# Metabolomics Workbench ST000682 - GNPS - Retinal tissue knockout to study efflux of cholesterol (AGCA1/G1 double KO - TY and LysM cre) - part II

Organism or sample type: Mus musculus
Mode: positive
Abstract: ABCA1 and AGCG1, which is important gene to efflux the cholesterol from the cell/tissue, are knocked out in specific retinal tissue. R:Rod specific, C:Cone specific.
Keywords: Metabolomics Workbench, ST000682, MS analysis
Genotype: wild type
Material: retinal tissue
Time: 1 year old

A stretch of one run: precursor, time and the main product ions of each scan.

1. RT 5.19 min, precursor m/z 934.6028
mass	relative abundance
184.0726	5
749.4178	2
852.5563	100
876.5629	6
898.5269	15

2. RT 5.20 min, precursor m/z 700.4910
mass	relative abundance
59.0622	6
146.9733	9
146.9837	9
517.4304	10
700.4995	100

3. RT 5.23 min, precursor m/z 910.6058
mass	relative abundance
385.2750	4
723.5370	97
724.5394	15
725.5426	100
852.5558	20
908.5481	51

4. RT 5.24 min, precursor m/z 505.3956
mass	relative abundance
59.0624	39
115.1272	3
156.1378	16
230.2418	15
297.2896	10
395.2669	15
395.3837	17
412.2311	8
412.2753	4
412.2849	6
412.3026	8
412.3842	100
412.4370	12

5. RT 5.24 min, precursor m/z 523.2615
mass	relative abundance
107.0494	4
117.0744	2
121.0658	2
131.0491	3
131.0857	12
133.0654	3
141.0713	3
144.0581	3
145.0644	3
147.0818	3
159.0220	14
159.0801	74
215.0836	9
253.1228	9
297.2832	3
395.2649	2
395.3829	6
412.2774	2
412.3813	15
412.4126	4
505.4026	3
523.2616	100

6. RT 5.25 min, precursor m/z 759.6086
mass	relative abundance
184.0732	4
313.2746	11
523.2579	5
599.5042	100
701.5582	7

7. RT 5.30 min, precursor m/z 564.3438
mass	relative abundance
149.0227	100
209.0797	3
219.1716	13
279.1620	2
346.1728	6
473.2273	3
473.2739	9
473.3309	2
564.3506	15

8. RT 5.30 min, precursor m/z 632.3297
mass	relative abundance
149.0235	100
149.0551	3
163.1109	10
179.1067	2
205.0862	9
217.1608	3
219.1734	29
260.1644	9
279.1592	7
346.1737	22
413.3164	8
413.3337	3
473.2660	13
473.2887	7
473.3473	5
529.3792	13
547.4183	2
564.2420	5
564.3473	58
564.4295	13
564.4683	6
564.5898	3

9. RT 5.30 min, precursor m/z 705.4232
mass	relative abundance
119.0861	5
184.0728	7
385.2990	4
519.3682	4
533.3505	2
653.4427	100
670.4713	44

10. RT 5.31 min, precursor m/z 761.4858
mass	relative abundance
184.0732	14
219.1727	16
385.2982	2
519.3669	4
576.5060	10
632.3342	5
653.4390	100
670.4678	43
688.3925	4
705.5261	40
744.4506	2

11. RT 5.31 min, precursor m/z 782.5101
mass	relative abundance
132.1367	2
184.0732	9
217.1566	3
219.1730	24
346.1767	3
519.3731	6
564.3442	7
576.5087	17
597.3216	2
632.3303	8
653.4376	100
670.4679	40
688.3922	5
705.5225	38
761.4980	34
761.5880	8
782.5205	33

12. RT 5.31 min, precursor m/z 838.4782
mass	relative abundance
184.0740	3
219.1735	6
260.1599	2
346.1784	2
564.3430	3
575.5161	1
576.5026	7
632.3317	3
649.5184	6
653.4415	37
653.5421	1
670.4625	15
705.5213	15
761.4712	3
761.5051	7
761.5567	2
761.5880	3
780.5421	5
780.5769	2
782.5194	22
821.5331	2
838.4767	100

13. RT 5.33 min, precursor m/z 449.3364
mass	relative abundance
59.0631	100
149.0234	22
167.0320	2
301.1408	66
307.1926	4
340.3585	42
447.3469	28
449.3377	34

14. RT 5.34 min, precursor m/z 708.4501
mass	relative abundance
88.1134	11
184.0733	41
621.3444	40
679.3847	44
683.5458	2
701.5620	100

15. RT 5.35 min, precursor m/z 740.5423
mass	relative abundance
88.1134	13
184.0751	3
311.2581	2
595.4706	21
708.4461	3
711.4965	100
736.5229	54
740.5474	91

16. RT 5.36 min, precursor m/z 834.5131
mass	relative abundance
339.2913	3
385.2742	8
625.5195	30
649.5206	42
669.4882	100
693.4877	13
711.4940	5
736.5239	3
740.5461	8
810.5102	95
834.5225	66

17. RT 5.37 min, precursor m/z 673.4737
mass	relative abundance
119.0872	11
120.0902	4
339.2895	10
625.3384	2
625.4256	4
625.5195	86
653.4378	100
653.5961	5
656.4533	16

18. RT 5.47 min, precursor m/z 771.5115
mass	relative abundance
184.0729	40
264.2679	9
313.2746	11
429.3735	34
464.4463	14
482.3822	2
482.4672	4
577.5002	3
577.5247	5
599.5029	67
625.5142	2
625.5558	3
651.5508	4
689.5604	72
728.5193	100
766.4868	2
766.5435	18
771.5211	21

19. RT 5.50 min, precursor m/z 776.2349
mass	relative abundance
184.0742	35
355.0708	3
371.0983	4
692.5235	12
730.5381	100
754.5341	71
776.2288	8

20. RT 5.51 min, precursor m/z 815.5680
mass	relative abundance
219.1757	9
233.1912	4
339.2901	8
341.3045	5
625.5187	100
626.5219	16
669.4899	3
798.5327	4
804.5543	65
810.5300	67
815.5565	17

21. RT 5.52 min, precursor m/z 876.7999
mass	relative abundance
184.0715	5
613.5404	2
615.5082	3
616.5302	2
625.5226	18
626.5321	6
675.5332	57
804.5482	8
804.5782	6
810.5114	8
810.5378	7
815.5654	6
843.4550	3
843.4884	5
854.5630	100
860.5446	40

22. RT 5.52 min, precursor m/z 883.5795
mass	relative abundance
184.0733	10
185.0768	4
186.0787	5
187.0805	2
599.4994	2
625.5179	10
626.5204	4
649.5195	2
675.5316	35
697.5175	4
698.5176	29
804.5410	4
804.5677	6
810.5280	12
815.5554	4
815.5892	2
843.4727	8
854.5654	56
860.5419	27
876.4899	2
876.5507	7
883.5773	100

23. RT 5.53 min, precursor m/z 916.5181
mass	relative abundance
184.0740	5
185.0786	3
186.0759	2
625.5281	4
626.5295	2
649.5135	3
675.5342	11
697.5215	2
698.5167	22
733.4604	2
804.5557	4
810.5300	5
815.5653	2
843.4805	2
854.5652	23
857.4448	17
860.5440	11
876.5492	4
882.5853	2
883.5800	71
916.5266	100

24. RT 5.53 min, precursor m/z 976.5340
mass	relative abundance
625.5297	2
675.5340	7
698.5222	11
733.4562	3
810.5333	3
854.5688	10
857.4453	20
860.5514	3
876.5494	2
883.5818	41
916.5252	100
976.5337	44

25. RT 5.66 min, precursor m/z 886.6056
mass	relative abundance
354.2790	3
385.2729	5
695.5004	100
701.5453	12

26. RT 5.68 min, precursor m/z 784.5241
mass	relative abundance
184.0737	35
219.1749	21
780.5547	100

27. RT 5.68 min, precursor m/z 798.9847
mass	relative abundance
184.0730	9
219.1751	31
599.5061	3
780.5538	100
784.4993	5
784.5569	16

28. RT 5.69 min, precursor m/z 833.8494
mass	relative abundance
184.0719	8
185.0763	3
219.1762	3
385.2767	5
626.5286	2
627.5281	35
671.5051	85
780.5527	54
784.5095	5
784.5439	2
784.5731	4
812.5264	100

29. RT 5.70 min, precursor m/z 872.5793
mass	relative abundance
184.0739	3
695.4994	2
717.4865	28
815.4564	13
854.5671	22
858.5051	100
872.5830	15

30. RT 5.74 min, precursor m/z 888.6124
mass	relative abundance
184.0738	21
703.5554	9
750.5625	3
792.5547	100
830.5688	92
888.6025	35
